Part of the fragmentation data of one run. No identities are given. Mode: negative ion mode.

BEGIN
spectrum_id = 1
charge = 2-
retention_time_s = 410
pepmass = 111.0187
m/e	rel. int.
111.0190	999
121.9870	306
121.9630	189
122.0068	173
78.0853	161
78.0629	149
78.0949	113
78.0696	101
78.0573	88
122.0254	78
121.9783	76
78.0755	76
78.0503	75
78.0801	71
122.0355	65
121.9731	59
78.0899	47
78.0456	45
END

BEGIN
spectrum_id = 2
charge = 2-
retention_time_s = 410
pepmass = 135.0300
m/e	rel. int.
92.0244	999
135.0303	953
121.9883	203
122.0074	130
65.0134	121
121.9637	110
78.0858	106
78.0633	97
78.0799	87
78.0701	74
78.0952	58
78.0754	57
78.0511	43
END

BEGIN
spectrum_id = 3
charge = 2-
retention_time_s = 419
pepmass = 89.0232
m/e	rel. int.
89.0234	999
78.0837	362
78.0609	314
78.0707	200
78.0793	137
78.0498	135
78.0923	115
78.0971	106
109.5394	93
109.5311	85
78.0390	71
END

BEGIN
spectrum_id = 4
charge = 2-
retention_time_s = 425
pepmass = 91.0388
m/e	rel. int.
93.0003	999
74.9897	728
59.0128	220
59.9662	134
78.0822	116
78.0612	109
78.0766	81
78.0730	76
78.0658	63
78.0549	57
75.9612	53
78.0909	44
78.0495	43
END

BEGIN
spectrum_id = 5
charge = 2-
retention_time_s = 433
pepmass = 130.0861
m/e	rel. int.
130.0865	999
121.9944	351
78.0851	334
78.0637	317
121.9658	303
78.0726	302
122.0170	194
122.0060	173
78.0962	137
121.9836	134
109.7109	116
121.9752	107
121.9480	91
109.7025	78
78.0498	77
127.9741	76
93.8200	71
128.0238	69
END

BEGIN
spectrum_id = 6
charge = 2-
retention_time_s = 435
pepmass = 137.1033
m/e	rel. int.
137.1036	999
121.9686	310
78.0858	280
78.0614	255
78.0755	228
121.9965	224
122.0185	199
121.9852	159
78.0976	101
122.0080	99
122.0387	88
121.9428	84
78.0528	73
127.9646	63
109.7026	61
109.6930	60
78.0485	55
127.9531	54
END

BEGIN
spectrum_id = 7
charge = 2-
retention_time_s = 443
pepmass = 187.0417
m/e	rel. int.
121.9926	999
122.0112	918
121.9667	865
78.0727	704
78.0604	671
78.0824	605
78.0881	315
78.0970	309
121.9813	308
109.7810	272
109.7725	271
187.0418	260
181.4717	247
78.0560	242
121.9446	232
78.0782	232
78.0490	232
109.8214	200
END

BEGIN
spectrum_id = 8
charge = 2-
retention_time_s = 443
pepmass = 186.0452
m/e	rel. int.
121.9922	999
78.0851	739
78.0754	716
122.0137	689
121.9697	650
121.9778	646
78.0621	500
78.0669	483
78.0903	296
78.0958	284
78.0588	223
109.3576	198
109.3658	192
122.0335	189
127.5663	189
121.9539	186
78.0549	177
94.7953	159
END

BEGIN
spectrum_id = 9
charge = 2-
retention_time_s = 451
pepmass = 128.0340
m/e	rel. int.
128.0344	999
121.9885	243
121.9727	242
78.0652	225
78.0846	190
78.0904	179
78.0735	173
122.0104	170
122.0214	149
121.9993	140
78.0512	140
78.0787	136
78.1005	76
109.6417	67
109.6337	65
109.6510	59
87.3330	56
121.9463	55
END

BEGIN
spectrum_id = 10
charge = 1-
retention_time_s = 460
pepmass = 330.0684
m/e	rel. int.
61.9873	999
121.9892	782
78.0732	589
121.9694	441
122.0154	375
78.0636	371
78.0871	353
211.9033	348
78.0584	200
122.0053	194
78.0950	194
78.0818	193
121.9595	183
78.0485	145
122.0306	139
121.9402	126
221.2058	109
121.9188	96
END

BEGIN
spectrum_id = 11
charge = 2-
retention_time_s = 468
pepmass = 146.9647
m/e	rel. int.
61.9873	999
121.9913	461
78.0822	310
78.0588	285
121.9706	248
121.9600	234
122.0054	230
78.0746	171
78.0951	163
122.0311	148
122.0159	145
78.0488	143
78.0694	139
121.9410	128
109.7047	124
109.6962	100
127.9486	92
78.0384	90
END

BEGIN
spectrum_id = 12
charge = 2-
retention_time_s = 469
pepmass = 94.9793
m/e	rel. int.
76.9690	999
94.9796	575
END

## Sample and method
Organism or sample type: Mus musculus
Mass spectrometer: Thermo Q Exactive HF hybrid Orbitrap
Run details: treatment: vehicle (control); material: cultured cells; chromatography: HILIC; SeQuant ZIC- pHILIC (150 x 2.1mm, 5um); vehicle: Vehicle
Dataset: Targeting Pancreatic Cancer Metabolic Dependencies through Glutamine Antagonism.
